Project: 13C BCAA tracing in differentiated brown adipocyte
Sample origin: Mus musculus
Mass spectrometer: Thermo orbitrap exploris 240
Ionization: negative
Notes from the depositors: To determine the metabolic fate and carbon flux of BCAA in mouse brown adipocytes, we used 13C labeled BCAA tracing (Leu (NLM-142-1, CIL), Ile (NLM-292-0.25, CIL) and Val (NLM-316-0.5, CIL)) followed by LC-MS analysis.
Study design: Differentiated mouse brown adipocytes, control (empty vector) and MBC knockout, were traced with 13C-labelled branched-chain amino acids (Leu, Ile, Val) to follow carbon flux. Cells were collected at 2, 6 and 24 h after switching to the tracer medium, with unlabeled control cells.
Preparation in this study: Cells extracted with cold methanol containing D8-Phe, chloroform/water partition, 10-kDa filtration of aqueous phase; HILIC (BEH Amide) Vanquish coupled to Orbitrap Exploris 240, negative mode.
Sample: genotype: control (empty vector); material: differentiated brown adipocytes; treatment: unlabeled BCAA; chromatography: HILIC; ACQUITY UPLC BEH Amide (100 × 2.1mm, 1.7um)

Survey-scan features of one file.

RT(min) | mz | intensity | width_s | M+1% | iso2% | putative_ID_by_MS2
1.52 | 144.9618 | 7.7e6 | 9 | - | - |
1.52 | 146.9589 | 4.6e6 | 7 | - | - |
1.53 | 146.9660 | 2.8e6 | 3 | - | - |
1.55 | 182.0130 | 2.0e6 | 11 | 4 | 5 |
1.56 | 101.0608 | 2.2e6 | 10 | - | - | C5H9O2-
1.58 | 122.9759 | 2.2e7 | 4 | - | - | C2H3O4S-
1.65 | 170.9969 | 6.1e6 | 7 | 4 | 1 | C3H7O6S-
1.65 | 400.8922 | 2.0e6 | 18 | - | - |
1.66 | 115.0401 | 1.0e8 | 7 | 0 | - | C5H7O3-
1.66 | 144.9618 | 8.8e6 | 11 | 6 | 60 |
1.66 | 380.9072 | 1.3e6 | 17 | 16 | 47 |
1.68 | 202.0788 | 1.5e8 | 10 | - | - |
1.68 | 188.9516 | 1.1e8 | 21 | 8 | 1 | C7H3Cl2O2-
1.69 | 191.9520 | 5.7e6 | 20 | - | - |
1.69 | 402.8892 | 2.6e6 | 18 | 16 | 3 |
1.72 | 122.9758 | 2.0e7 | 4 | - | - |
1.77 | 122.9759 | 1.9e7 | 4 | - | - | C2H3O4S-
1.78 | 146.9660 | 2.8e6 | 11 | - | - |
1.83 | 166.0510 | 3.8e6 | 9 | 9 | - | Pyridoxal, C8H9NO3 [M-H]-
1.83 | 87.0451 | 2.0e6 | 11 | 4 | - | C4H7O2-
1.86 | 165.0557 | 2.7e6 | 9 | - | - |
1.89 | 155.0018 | 1.7e6 | 10 | - | - |
1.90 | 165.0557 | 3.2e6 | 2 | - | - |
1.92 | 115.0400 | 2.7e6 | 7 | - | - | C5H7O3-
1.92 | 146.9660 | 2.6e6 | 6 | - | - |
1.94 | 304.0789 | 4.1e6 | 8 | 12 | 2 |
1.97 | 277.0598 | 4.7e6 | 6 | 12 | 33 |
1.97 | 141.0170 | 3.2e6 | 22 | 5 | - |
1.98 | 122.9758 | 2.0e7 | 9 | - | - | C2H3O4S-
1.98 | 165.0557 | 6.2e6 | 6 | 9 | - | C9H9O3-
1.98 | 111.0201 | 3.0e6 | 3 | - | - |
2.00 | 172.9579 | 8.9e6 | 3 | - | - |
2.00 | 168.0666 | 5.9e6 | 3 | - | - | pyridoxine, C8H11NO3 [M-H]-
2.00 | 191.0733 | 5.8e6 | 3 | 19 | 23 |
2.00 | 166.0510 | 4.1e6 | 12 | - | - | Pyridoxal, C8H9NO3 [M-H]-
2.00 | 232.9248 | 3.1e6 | 16 | - | - |
2.00 | 190.0769 | 1.4e6 | 3 | 19 | 78 |
2.00 | 314.9281 | 1.4e6 | 15 | - | - |
2.01 | 241.0831 | 1.6e7 | 7 | 11 | 1 |
2.01 | 301.1044 | 1.0e7 | 8 | 14 | 1 | C12H17N2O7-
2.01 | 91.0401 | 3.3e6 | 4 | - | - | C3H7O3-
2.01 | 210.9736 | 2.6e6 | 15 | - | - |
2.01 | 190.9487 | 1.6e6 | 9 | - | - |
2.01 | 232.9791 | 1.5e6 | 15 | - | - |
2.01 | 154.9474 | 1.5e6 | 15 | - | - |
2.03 | 203.0822 | 1.2e7 | 30 | - | - |
2.03 | 242.1763 | 4.0e6 | 9 | 14 | - | C13H24NO3-
2.03 | 225.0437 | 2.8e6 | 3 | - | - | C7H13O6S-
2.03 | 131.0350 | 1.5e6 | 10 | - | - |
2.03 | 113.0245 | 1.5e6 | 18 | - | - |
2.04 | 283.2644 | 1.8e6 | 17 | 19 | - |
2.04 | 254.9612 | 1.8e6 | 15 | - | - |
2.04 | 140.9864 | 1.3e6 | 38 | - | - | C2H5O5S-
2.06 | 115.0401 | 2.4e6 | 11 | - | - | C5H7O3-
2.07 | 168.0666 | 7.9e6 | 11 | 8 | - | pyridoxine, C8H11NO3 [M-H]-
2.07 | 89.0244 | 5.0e6 | 8 | - | - |
2.07 | 155.0018 | 2.5e6 | 20 | 3 | 4 |
2.08 | 91.0401 | 4.4e6 | 6 | 3 | 1 | C3H7O3-
2.08 | 111.0201 | 4.4e6 | 14 | 6 | - |
2.08 | 225.0437 | 4.1e6 | 4 | 7 | 3 | C7H13O6S-
2.08 | 151.0070 | 3.7e6 | 7 | 4 | 3 | C4H7O4S-
2.08 | 121.0296 | 3.4e6 | 5 | - | - | C7H5O2-
2.08 | 132.9963 | 1.8e6 | 11 | 4 | 4 | C4H5O3S-
2.10 | 193.0538 | 1.7e6 | 10 | 15 | - | C7H13O4S-
2.11 | 151.0612 | 4.9e7 | 11 | 6 | 1 |
2.13 | 121.0296 | 9.7e6 | 3 | 14 | - | C7H5O2-
2.13 | 75.0088 | 1.4e6 | 11 | - | - |
2.14 | 89.0244 | 5.3e6 | 10 | 4 | - |
2.14 | 255.2331 | 2.9e6 | 17 | - | - |
2.16 | 179.0350 | 1.1e7 | 19 | 10 | - | C9H7O4-
2.16 | 131.0350 | 1.4e6 | 5 | 7 | - |
2.17 | 172.9579 | 7.8e6 | 6 | - | - |
2.19 | 165.0557 | 3.8e6 | 6 | - | - | C9H9O3-
2.20 | 170.9969 | 1.6e7 | 3 | - | - | C3H7O6S-
2.23 | 227.0674 | 1.2e7 | 15 | 11 | 1 |
2.23 | 287.0887 | 6.0e6 | 15 | 13 | - |
2.25 | 263.0442 | 6.6e6 | 14 | - | - | C9H12ClN2O5-
2.26 | 170.9969 | 3.8e7 | 7 | 3 | 5 | C3H7O6S-
2.26 | 121.0296 | 3.7e7 | 11 | 8 | - | C7H5O2-
2.29 | 265.0413 | 2.3e6 | 14 | - | - |
2.32 | 122.9758 | 1.2e7 | 18 | - | - | C2H3O4S-
2.32 | 146.9660 | 1.4e6 | 7 | - | - |
2.33 | 112.9879 | 3.6e6 | 15 | - | - | C4HO4-
2.33 | 203.0326 | 2.4e6 | 9 | - | - |
2.35 | 179.0350 | 8.2e6 | 16 | - | - |
2.35 | 290.0632 | 6.1e6 | 12 | 11 | - | C9H12N3O8-
2.36 | 349.1037 | 5.1e6 | 11 | 15 | 2 |
2.40 | 180.0336 | 4.6e6 | 4 | - | - |
2.40 | 137.9867 | 4.3e6 | 4 | - | - |
2.40 | 203.0327 | 2.5e6 | 11 | - | - |
2.40 | 146.9660 | 1.7e6 | 5 | - | - |
2.40 | 155.0018 | 1.6e6 | 6 | - | - |
2.44 | 87.0088 | 2.1e6 | 34 | - | - | C3H3O3-
2.47 | 180.0337 | 7.2e6 | 8 | 5 | 4 |
2.47 | 112.9881 | 4.2e6 | 3 | - | - | C4HO4-
2.51 | 112.9880 | 4.2e6 | 11 | 5 | - | C4HO4-
2.52 | 87.0087 | 5.1e7 | 4 | 12 | - | C3H3O3-
2.52 | 146.9660 | 2.2e6 | 7 | - | - |
2.54 | 87.0088 | 8.2e7 | 3 | 7 | - | C3H3O3-
2.55 | 87.0087 | 1.2e8 | 3 | 5 | - | C3H3O3-
2.55 | 137.9867 | 5.8e6 | 9 | - | - |
2.55 | 197.0068 | 4.7e6 | 3 | - | - |
2.55 | 131.0714 | 3.5e6 | 7 | - | - | C6H11O3-
2.55 | 242.1763 | 1.7e6 | 7 | 11 | - | C13H24NO3-
2.61 | 87.0087 | 3.2e8 | 6 | 4 | - | C3H3O3-
2.61 | 146.9660 | 2.8e6 | 43 | - | - |
2.62 | 165.0557 | 2.1e6 | 9 | - | - | C9H9O3-
2.64 | 87.0087 | 3.3e8 | 5 | 3 | 1 | C3H3O3-
2.64 | 202.0788 | 1.5e8 | 23 | 14 | - |
2.64 | 171.9864 | 1.5e6 | 30 | - | - |
2.67 | 197.0069 | 8.3e6 | 24 | 7 | - |
2.67 | 202.0850 | 1.4e6 | 23 | 23 | - |
2.71 | 87.0087 | 2.7e8 | 4 | - | - |
2.71 | 131.0714 | 5.8e6 | 19 | 7 | - | C6H11O3-
2.73 | 137.9867 | 9.2e6 | 11 | - | - |
2.74 | 87.0087 | 2.4e8 | 3 | - | - |
2.74 | 180.0337 | 3.9e6 | 14 | - | - |
2.76 | 179.0351 | 1.5e6 | 8 | - | - |
2.77 | 87.0088 | 2.3e8 | 4 | - | - |
2.79 | 87.0087 | 2.3e8 | 3 | - | - |
2.80 | 112.9880 | 3.3e6 | 18 | - | - | C4HO4-
2.81 | 87.0088 | 2.3e8 | 4 | 3 | - |
2.84 | 87.0104 | 1.9e6 | 10 | - | - |
2.87 | 87.0087 | 2.4e8 | 8 | 4 | - | C3H3O3-
2.89 | 265.0567 | 2.2e6 | 21 | 10 | - |
2.90 | 155.0018 | 1.4e6 | 10 | - | - | C3H7O5S-
2.93 | 333.0918 | 2.4e6 | 21 | 17 | 4 | C16H17N2O4S-
2.94 | 131.0714 | 4.7e6 | 7 | - | - | C6H11O3-
2.94 | 87.0097 | 3.9e6 | 3 | 6 | - | C3H3O3-
2.94 | 169.0119 | 1.6e6 | 33 | 6 | - |
2.97 | 255.1087 | 6.9e6 | 11 | 10 | 2 | C9H19O8-
2.99 | 87.0087 | 1.5e8 | 6 | - | - | C3H3O3-
2.99 | 197.0317 | 7.1e6 | 11 | 6 | - | C6H5N4O4-
3.01 | 117.0558 | 3.4e6 | 3 | - | - | C5H9O3-
3.03 | 88.0122 | 1.6e6 | 5 | - | - |
3.04 | 195.0875 | 2.3e6 | 10 | 8 | 1 | C7H15O6-
3.04 | 73.0295 | 2.1e6 | 7 | 4 | - |
3.06 | 117.0558 | 6.1e6 | 3 | 5 | 1 | C5H9O3-
3.06 | 141.0170 | 3.1e6 | 9 | - | - |
3.06 | 155.0018 | 2.4e6 | 9 | 3 | - | C3H7O5S-
3.06 | 122.9758 | 1.7e6 | 3 | - | - | C2H3O4S-
3.07 | 163.0612 | 2.5e6 | 10 | 8 | - | C6H11O5-
3.11 | 117.0558 | 4.3e6 | 5 | - | - | C5H9O3-
3.11 | 307.1124 | 4.2e6 | 10 | 16 | 4 | C15H19N2O3S-
3.15 | 141.0171 | 3.4e6 | 10 | 5 | - |
3.15 | 155.0018 | 2.5e6 | 8 | - | - |
3.18 | 117.0559 | 2.1e6 | 7 | - | - | C5H9O3-
3.19 | 124.9915 | 1.6e6 | 12 | - | - | C2H5O4S-
3.25 | 122.9758 | 1.7e6 | 7 | - | - | C2H3O4S-
3.26 | 213.0172 | 2.7e6 | 10 | 7 | 32 | C6H10ClO6-
3.26 | 305.0968 | 2.3e6 | 3 | 16 | 4 | C15H17N2O3S-
3.27 | 94.9251 | 2.6e6 | 7 | - | - |
3.29 | 92.9280 | 3.9e6 | 7 | - | - |
3.29 | 199.0380 | 1.3e6 | 7 | 7 | 29 |
3.30 | 306.0581 | 4.9e6 | 7 | 10 | 2 |
3.33 | 202.0788 | 6.7e7 | 10 | 15 | - |
3.33 | 279.0390 | 6.1e7 | 7 | 10 | 32 |
3.33 | 243.0623 | 4.3e6 | 7 | 10 | 1 |
3.38 | 201.0537 | 3.9e6 | 10 | 7 | 33 |
3.41 | 343.0884 | 8.9e6 | 3 | 17 | 36 |
3.41 | 307.1124 | 8.3e6 | 3 | 16 | 4 | C15H19N2O3S-
3.41 | 195.9762 | 1.3e6 | 17 | - | - |
3.43 | 142.9730 | 1.7e6 | 23 | - | - |
3.43 | 140.9759 | 1.6e6 | 17 | - | - |
3.43 | 70.9461 | 1.5e6 | 26 | - | - |
3.55 | 302.0664 | 1.3e6 | 7 | 9 | 33 |
3.56 | 236.0929 | 2.5e6 | 3 | 15 | - | N-lactoyl-phenylalanine, C12H15NO4 [M-H]-
3.58 | 307.1124 | 7.4e6 | 3 | 16 | 4 | C15H19N2O3S-
3.58 | 343.0884 | 5.7e6 | 3 | 16 | 37 |
3.58 | 89.0244 | 2.9e6 | 9 | - | - | C3H5O3-
3.59 | 112.9857 | 3.4e6 | 7 | - | - |
3.65 | 98.0247 | 1.6e6 | 3 | - | - |
3.65 | 202.1082 | 1.5e6 | 4 | 10 | - | C9H16NO4-
3.66 | 112.9857 | 7.7e6 | 7 | - | - |
3.66 | 176.0387 | 1.6e6 | 3 | 5 | 4 |
3.69 | 162.9824 | 1.3e6 | 7 | 4 | - |
3.70 | 117.0552 | 2.0e6 | 3 | - | - | C5H9O3-
3.71 | 112.9861 | 8.4e6 | 2 | 2 | - |
3.73 | 117.0558 | 7.8e7 | 3 | 6 | 1 | C5H9O3-
3.73 | 202.0788 | 6.2e7 | 4 | 14 | - |
3.73 | 152.0024 | 3.3e6 | 3 | 2 | 5 | C3H6NO4S-
3.73 | 196.0286 | 2.0e6 | 3 | - | - | C5H10NO5S-
3.73 | 166.0180 | 1.6e6 | 2 | - | - |
3.74 | 192.0667 | 2.6e7 | 4 | 10 | - | C10H11NO3 [M-H]-
3.74 | 112.9857 | 8.2e6 | 6 | - | - |
3.74 | 89.0244 | 5.0e6 | 11 | 3 | 1 | C3H5O3-
3.74 | 157.0367 | 2.6e6 | 4 | 5 | - |
3.74 | 213.0172 | 2.6e6 | 4 | 6 | 34 |
3.74 | 228.0434 | 2.4e6 | 3 | 11 | 35 | C10H11NO3 [M+Cl]-
3.74 | 115.0038 | 1.4e6 | 6 | - | - | C4H3O4-
3.74 | 220.0650 | 1.4e6 | 4 | - | - | C8H14NO4S-
3.74 | 92.9280 | 1.3e6 | 4 | - | - |
3.77 | 146.9660 | 1.8e6 | 5 | - | - |
3.78 | 181.0506 | 3.6e6 | 2 | 15 | - |
3.85 | 178.0510 | 1.3e6 | 3 | 9 | - | C9H8NO3-
3.88 | 115.0037 | 1.8e6 | 7 | - | - | C4H3O4-
3.91 | 146.9660 | 2.4e6 | 17 | - | - |
3.92 | 115.0037 | 4.3e6 | 3 | - | - | C4H3O4-
3.94 | 98.0248 | 6.2e6 | 13 | - | - |
3.95 | 101.0244 | 1.4e6 | 7 | 5 | - |
3.99 | 115.0037 | 7.1e6 | 8 | - | - | C4H3O4-
4.02 | 117.0558 | 3.9e6 | 4 | 6 | - | C5H9O3-
4.02 | 89.0244 | 1.8e6 | 12 | - | - | C3H5O3-
4.05 | 134.0473 | 1.8e6 | 24 | - | - | Adenine, C5H5N5 [M-H]-
4.08 | 101.0244 | 1.7e6 | 18 | - | - | C4H5O3-
4.08 | 141.0171 | 1.3e6 | 4 | - | - |
4.12 | 151.0613 | 1.7e6 | 28 | - | - |
4.13 | 89.0245 | 1.5e6 | 4 | - | - | C3H5O3-
4.16 | 89.0244 | 1.5e6 | 7 | - | - | C3H5O3-
4.23 | 141.0170 | 1.5e6 | 20 | 4 | - | C4H6NaO4-
4.26 | 98.0248 | 1.5e6 | 11 | - | - |
4.30 | 101.0244 | 1.3e6 | 10 | - | - | C4H5O3-
4.31 | 146.9660 | 2.2e6 | 11 | - | - |
4.34 | 89.0244 | 1.5e6 | 8 | - | - | C3H5O3-
4.43 | 89.0244 | 8.7e8 | 3 | 0 | - | C3H5O3-
4.44 | 89.0244 | 1.2e9 | 3 | 0 | - | C3H5O3-
4.44 | 202.0788 | 6.4e8 | 5 | 15 | - |
4.44 | 187.0420 | 1.0e8 | 6 | 6 | 1 |
4.44 | 90.0278 | 3.7e7 | 6 | 1 | 1 |
4.44 | 186.0457 | 2.5e7 | 7 | 6 | 27 |
4.44 | 179.0562 | 8.6e6 | 4 | 6 | - |
4.44 | 201.0382 | 3.4e6 | 8 | 16 | - |
4.44 | 203.0743 | 2.4e6 | 4 | - | - |
4.44 | 87.0088 | 2.2e6 | 8 | - | - | C3H3O3-
4.46 | 203.0859 | 1.3e6 | 6 | - | - |
4.47 | 89.0244 | 6.7e8 | 3 | 0 | 1 | C3H5O3-
4.47 | 221.0124 | 1.5e7 | 3 | 7 | 3 | C7H9O6S-
4.47 | 293.0337 | 9.6e6 | 3 | 10 | - | C10H13O8S-
4.47 | 115.0037 | 7.1e6 | 27 | - | - | C4H3O4-
4.47 | 261.0552 | 1.7e6 | 3 | - | - |
4.54 | 132.0125 | 2.7e6 | 4 | - | - |
4.56 | 89.0244 | 1.6e8 | 5 | - | - | C3H5O3-
4.61 | 141.0171 | 1.3e6 | 6 | - | - | C4H6NaO4-
4.63 | 202.0788 | 5.5e7 | 6 | - | - |
4.63 | 89.0245 | 5.0e7 | 3 | - | - | C3H5O3-
4.63 | 201.0577 | 3.2e6 | 2 | 8 | - |
4.63 | 221.0124 | 2.6e6 | 3 | - | - | C7H9O6S-
4.63 | 73.0295 | 1.9e6 | 2 | 3 | - |
4.64 | 103.0401 | 2.7e7 | 3 | 4 | - | C4H7O3-
4.64 | 115.0037 | 8.6e6 | 9 | 5 | - | C4H3O4-
4.65 | 89.0244 | 6.1e7 | 5 | - | - | C3H5O3-
4.65 | 146.9660 | 2.0e6 | 6 | - | - |
4.69 | 89.0244 | 3.2e7 | 9 | 3 | - | C3H5O3-
4.72 | 103.0401 | 8.2e6 | 7 | - | - | C4H7O3-
4.74 | 202.0788 | 3.1e7 | 6 | - | - |
4.74 | 103.0401 | 9.4e6 | 3 | - | - | C4H7O3-
4.78 | 146.9660 | 1.9e6 | 7 | - | - |
4.79 | 187.0420 | 1.5e7 | 3 | 7 | - |
4.79 | 115.0037 | 5.7e6 | 8 | - | - | C4H3O4-
4.79 | 186.0457 | 3.8e6 | 3 | - | - |
4.82 | 115.0038 | 4.4e6 | 5 | - | - | C4H3O4-
4.93 | 202.0788 | 3.6e7 | 8 | - | - |
4.93 | 215.0329 | 1.4e6 | 3 | - | - |
4.93 | 190.0722 | 1.4e6 | 4 | 7 | - | C7H12NO5-
4.94 | 187.0420 | 1.1e7 | 5 | 7 | 1 |
4.94 | 186.0456 | 2.7e6 | 4 | 5 | 26 |
4.96 | 164.0717 | 5.2e7 | 4 | 0 | - | C9H11NO2 [M-H]-
4.96 | 165.0751 | 5.5e6 | 4 | 4 | - |
4.96 | 151.0613 | 1.6e6 | 14 | - | - |
4.97 | 203.0824 | 1.5e7 | 5 | 6 | - |
4.97 | 172.1219 | 6.1e6 | 4 | 8 | - |
4.97 | 261.0552 | 1.6e6 | 6 | 9 | 4 | C9H13N2O5S-
4.98 | 146.9660 | 2.3e6 | 14 | - | - |
5.00 | 283.0785 | 1.5e6 | 6 | 9 | 24 |
5.03 | 89.0244 | 1.4e7 | 4 | 3 | - | C3H5O3-
5.03 | 130.0874 | 3.7e6 | 2 | - | - |
5.03 | 134.0473 | 1.8e6 | 14 | 6 | - | C5H5N5 [M-H]-
5.05 | 215.0329 | 5.6e6 | 11 | 6 | 32 |
5.07 | 242.0519 | 3.0e6 | 10 | 7 | 2 |
5.07 | 134.0473 | 1.9e6 | 6 | 6 | - | C5H5N5 [M-H]-
5.08 | 130.0874 | 1.7e7 | 3 | 6 | - |
5.08 | 216.0878 | 1.6e6 | 6 | 10 | - | C9H14NO5-
5.11 | 89.0244 | 1.4e7 | 13 | - | - | C3H5O3-
5.11 | 187.0420 | 3.9e6 | 3 | - | - |
5.13 | 141.0170 | 1.7e6 | 7 | - | - |
5.16 | 459.1960 | 1.9e6 | 7 | 21 | 3 | C18H32N2NaO10-
5.16 | 303.0812 | 1.8e6 | 7 | - | - | C9H16N2NaO8-
5.18 | 254.0802 | 3.0e6 | 9 | 10 | 32 | C9H17NO5 [M+Cl]-
5.18 | 112.9857 | 2.3e6 | 14 | 3 | - |
5.19 | 151.0613 | 1.5e6 | 15 | 8 | - |
5.21 | 141.0170 | 1.9e6 | 9 | - | - |
5.22 | 202.0788 | 1.4e8 | 8 | 14 | - |
5.22 | 218.1034 | 1.1e8 | 8 | 10 | 1 | C9H16NO5-
5.22 | 437.2139 | 5.6e7 | 7 | 20 | 3 | C18H33N2O10-
5.22 | 281.0992 | 2.5e7 | 9 | 9 | 1 | C9H17N2O8-
5.22 | 445.1998 | 1.9e6 | 7 | 18 | - |
5.22 | 300.1067 | 1.3e6 | 9 | 15 | - |
5.23 | 130.0874 | 1.9e7 | 5 | 6 | - |
5.25 | 112.9857 | 2.3e6 | 7 | - | - |
5.25 | 134.0473 | 1.6e6 | 13 | - | - | C5H5N5 [M-H]-
5.26 | 89.0244 | 1.1e7 | 4 | - | - | C3H5O3-
5.33 | 272.0712 | 3.3e6 | 7 | 11 | 4 | C10H14N3O4S-
5.33 | 112.9858 | 2.2e6 | 6 | - | - |
5.35 | 89.0244 | 1.3e7 | 3 | - | - | C3H5O3-
5.36 | 146.9660 | 2.1e6 | 9 | - | - |
5.38 | 148.0439 | 4.6e6 | 4 | 5 | 5 | C5H10NO2S-
5.42 | 202.0788 | 3.3e7 | 12 | - | - |
5.42 | 289.1018 | 6.9e6 | 4 | 17 | 5 | C15H17N2O2S-
5.42 | 396.0868 | 3.5e6 | 3 | 16 | - |
5.42 | 333.0918 | 3.5e6 | 3 | 17 | 4 |
5.42 | 187.0420 | 2.6e6 | 3 | 7 | - |
5.42 | 141.0170 | 1.9e6 | 11 | - | - |
5.43 | 112.9857 | 2.5e6 | 3 | - | - |
5.51 | 307.1123 | 1.5e7 | 3 | 16 | 4 | C15H19N2O3S-
5.51 | 112.9858 | 2.4e6 | 3 | - | - |
5.51 | 351.1016 | 1.6e6 | 3 | 14 | - |
5.54 | 141.0170 | 2.1e6 | 7 | - | - |
5.57 | 369.1205 | 2.0e6 | 3 | 11 | - |
5.57 | 181.0718 | 1.7e6 | 4 | 6 | - | C6H14O6 [M-H]-
5.57 | 217.0484 | 1.3e6 | 3 | 5 | 32 |
5.58 | 124.0074 | 5.7e7 | 3 | 2 | 5 | C2H7NO3S [M-H]-
5.60 | 249.0221 | 9.3e6 | 4 | 4 | 9 |
5.60 | 499.0514 | 2.7e6 | 4 | 8 | 17 |
5.60 | 113.0245 | 1.7e6 | 4 | - | - |
5.60 | 119.9761 | 1.7e6 | 4 | - | - | C2H2NO3S-
5.60 | 71.0139 | 1.6e6 | 4 | - | - |
5.60 | 624.0663 | 1.4e6 | 4 | 14 | 21 |
5.61 | 304.0709 | 1.5e7 | 5 | 9 | 4 |
5.63 | 124.0074 | 5.7e7 | 3 | 2 | 5 | C2H7NO3S [M-H]-
5.63 | 271.0041 | 2.5e6 | 3 | - | - |
5.64 | 180.0666 | 1.5e7 | 3 | - | - |
5.64 | 151.0612 | 1.3e6 | 21 | - | - |
5.64 | 385.0854 | 1.3e6 | 3 | - | - |
5.65 | 202.0788 | 3.2e7 | 12 | 14 | 1 |
5.65 | 116.0717 | 2.6e7 | 3 | 5 | - | C5H10NO2-
5.65 | 360.1295 | 2.3e7 | 4 | 16 | 2 | C15H22NO9-
5.65 | 146.0459 | 6.5e6 | 3 | 5 | - |
5.65 | 296.1352 | 4.1e6 | 4 | 12 | 2 | C11H22NO8-
5.65 | 326.1095 | 2.6e6 | 4 | 10 | 2 |
5.65 | 441.1448 | 1.9e6 | 3 | 20 | 3 |
5.65 | 497.2043 | 1.6e6 | 3 | - | - |
5.65 | 383.1220 | 1.5e6 | 3 | 19 | - |
5.65 | 327.0634 | 1.3e6 | 3 | - | - |
5.67 | 89.0244 | 1.8e7 | 19 | - | - | C3H5O3-
5.67 | 105.0193 | 1.8e6 | 6 | 3 | - | C3H5O4-
5.67 | 262.0698 | 1.5e6 | 6 | 12 | - |
5.68 | 308.0989 | 1.5e7 | 4 | 12 | 2 |
5.68 | 117.0194 | 1.0e7 | 3 | - | - | C4H5O4-
5.68 | 141.0170 | 2.4e6 | 6 | - | - |
5.68 | 143.0350 | 1.4e6 | 4 | - | - |
5.70 | 242.0518 | 1.1e7 | 16 | - | - | C6H12NO9-
5.71 | 89.0244 | 1.4e7 | 5 | 4 | - | C3H5O3-
5.73 | 89.0244 | 1.6e7 | 4 | 3 | - | C3H5O3-
5.73 | 117.0194 | 1.5e7 | 7 | 5 | 1 | C4H5O4-
5.73 | 73.0295 | 4.6e6 | 4 | 4 | - |
5.73 | 199.0377 | 2.7e6 | 4 | - | - |
5.73 | 289.0614 | 1.6e6 | 6 | 10 | 4 | C9H13N4O5S-
5.74 | 179.0561 | 2.8e7 | 6 | 7 | 1 |
5.74 | 215.0328 | 2.7e7 | 10 | 7 | 32 |
5.74 | 89.0244 | 1.8e7 | 3 | 3 | - | C3H5O3-
5.74 | 367.1049 | 1.3e7 | 10 | 14 | 2 |
5.74 | 239.0773 | 7.1e6 | 10 | 9 | 2 | C8H15O8-
5.74 | 101.0244 | 4.7e6 | 7 | 4 | - |
5.74 | 135.0299 | 4.6e6 | 3 | - | - |
5.74 | 161.0455 | 4.6e6 | 6 | 7 | 1 |
5.74 | 113.0245 | 4.5e6 | 5 | 5 | - |
5.74 | 71.0139 | 4.5e6 | 6 | 3 | - |
5.74 | 119.0350 | 4.3e6 | 10 | 4 | 1 |
5.74 | 366.1085 | 3.2e6 | 10 | 13 | 54 |
5.74 | 141.0170 | 2.9e6 | 3 | - | - |
5.74 | 143.0350 | 2.8e6 | 4 | 7 | - |
5.74 | 217.0031 | 2.2e6 | 9 | 5 | - |
5.74 | 224.0677 | 1.9e6 | 3 | 10 | - | C9H10N3O4-
5.76 | 181.0288 | 2.4e6 | 3 | 8 | - |
5.76 | 359.1190 | 2.4e6 | 4 | - | - |
5.76 | 301.0566 | 2.2e6 | 3 | 14 | - | C12H13O9-
5.76 | 547.1687 | 1.9e6 | 7 | 21 | 6 |
5.80 | 287.0522 | 3.3e6 | 4 | 12 | 1 |
5.81 | 89.0244 | 7.8e6 | 3 | - | - | C3H5O3-
5.83 | 135.0299 | 8.5e6 | 3 | 4 | 1 |
5.83 | 73.0295 | 3.2e6 | 6 | - | - |
5.83 | 112.9857 | 2.0e6 | 3 | - | - |
5.84 | 114.0561 | 4.7e6 | 4 | 5 | - |
5.86 | 112.9858 | 1.9e6 | 3 | - | - |
5.92 | 134.0473 | 3.2e6 | 3 | 5 | - | Adenine, C5H5N5 [M-H]-
5.94 | 142.9752 | 2.6e6 | 3 | 3 | 9 |
5.95 | 202.0788 | 4.9e7 | 3 | 15 | - |
5.97 | 156.9908 | 1.9e8 | 4 | 0 | 8 |
5.97 | 352.9444 | 3.6e7 | 4 | 9 | 22 |
5.97 | 450.9218 | 1.9e7 | 4 | 11 | 26 |
5.97 | 254.9680 | 1.3e7 | 4 | 7 | 15 |
5.97 | 157.9942 | 8.8e6 | 4 | 2 | 7 |
5.97 | 548.8990 | 7.7e6 | 4 | 14 | 32 |
5.97 | 310.9345 | 2.8e6 | 4 | 8 | 20 |
5.97 | 408.9110 | 2.8e6 | 4 | 9 | 27 |
5.97 | 646.8761 | 2.6e6 | 4 | 19 | 51 |
5.97 | 151.0613 | 1.4e6 | 27 | - | - |
5.97 | 506.8884 | 1.3e6 | 4 | 9 | 30 |
6.00 | 134.0473 | 3.1e6 | 3 | 7 | - | C5H5N5 [M-H]-
6.04 | 112.9857 | 1.6e6 | 3 | - | - |
6.08 | 89.0244 | 4.4e6 | 5 | - | - | C3H5O3-
6.17 | 141.0170 | 6.7e6 | 9 | - | - |
6.19 | 89.0244 | 4.2e6 | 5 | - | - | C3H5O3-
6.19 | 202.0788 | 3.8e6 | 7 | - | - |
6.24 | 165.0404 | 2.8e6 | 10 | 5 | 1 | C5H9O6-
6.32 | 108.0125 | 1.3e7 | 2 | 2 | 5 |
6.32 | 202.0788 | 1.0e7 | 4 | - | - |
6.32 | 239.0142 | 6.4e6 | 2 | - | - |
6.32 | 192.9900 | 2.6e6 | 4 | - | - |
6.33 | 89.0244 | 4.7e6 | 14 | - | - | C3H5O3-
